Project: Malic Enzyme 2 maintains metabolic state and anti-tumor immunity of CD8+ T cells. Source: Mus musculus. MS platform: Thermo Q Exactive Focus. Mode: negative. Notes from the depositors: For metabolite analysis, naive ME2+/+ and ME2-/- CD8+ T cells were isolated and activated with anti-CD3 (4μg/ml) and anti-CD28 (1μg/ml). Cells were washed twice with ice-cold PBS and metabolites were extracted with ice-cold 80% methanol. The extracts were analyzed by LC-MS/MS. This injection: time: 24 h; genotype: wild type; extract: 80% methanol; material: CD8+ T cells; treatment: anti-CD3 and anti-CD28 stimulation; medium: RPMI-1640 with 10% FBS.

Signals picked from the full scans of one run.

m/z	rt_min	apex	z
91.030	25.60	4.0e5	-
309.281	25.60	1.4e5	-
146.961	25.60	1.3e5	-
253.218	25.62	9.2e5	1
123.902	25.62	3.7e5	-
242.221	25.62	3.0e5	-
279.140	25.62	1.8e5	-
178.984	25.65	1.6e6	-
201.020	25.65	9.7e5	-
121.030	25.65	7.6e5	-
473.284	25.65	6.0e5	1
379.253	25.65	5.4e5	1
311.296	25.65	3.1e5	-
270.252	25.65	2.6e5	-
278.944	25.65	2.5e5	-
304.204	25.65	1.8e5	-
425.259	25.65	1.8e5	-
235.122	25.65	1.7e5	-
228.932	25.65	1.5e5	-
305.216	25.65	1.4e5	-
337.206	25.66	8.1e5	-
337.237	25.66	4.6e5	1
441.254	25.66	2.6e5	-
267.233	25.66	2.4e5	-
335.052	25.66	2.2e5	-
632.174	25.66	2.0e5	-
337.312	25.66	1.7e5	-
121.021	25.66	1.6e5	-
180.981	25.66	1.5e5	-
273.093	25.66	1.4e5	-
241.218	25.68	1.7e6	-
365.268	25.68	4.7e5	1
268.131	25.68	2.6e5	-
293.180	25.69	1.6e6	1
269.249	25.69	1.3e6	-
303.200	25.69	8.5e5	-
351.222	25.69	5.3e5	-
381.232	25.69	5.0e5	1
321.211	25.69	4.9e5	-
485.280	25.69	2.0e5	-
180.042	25.69	1.6e5	-
297.280	25.69	1.5e5	-
73.030	25.71	9.3e5	-
194.940	25.71	8.7e5	-
299.008	25.71	6.1e5	-
394.906	25.71	4.9e5	1
78.959	25.71	3.2e5	-
258.958	25.71	3.2e5	-
314.874	25.71	3.1e5	-
316.928	25.71	3.0e5	-
167.984	25.71	2.9e5	-
268.998	25.71	2.2e5	-
338.210	25.71	1.8e5	-
315.928	25.71	1.6e5	-
174.955	25.73	1.3e6	-
197.994	25.73	1.0e6	-
96.970	25.73	5.5e5	-
356.921	25.73	2.8e5	-
248.987	25.73	1.7e5	-
456.881	25.73	1.4e5	-
358.976	25.74	3.1e5	1
280.998	25.74	3.0e5	-
186.114	25.76	2.1e5	-
132.057	25.80	3.9e5	-
89.025	25.82	1.6e6	-
201.020	25.82	1.1e6	-
159.010	25.83	8.8e5	-
146.966	25.83	8.0e5	-
91.030	25.89	5.7e5	-
132.057	25.89	4.6e5	-
120.057	25.89	2.6e5	-
146.966	25.91	1.0e6	-
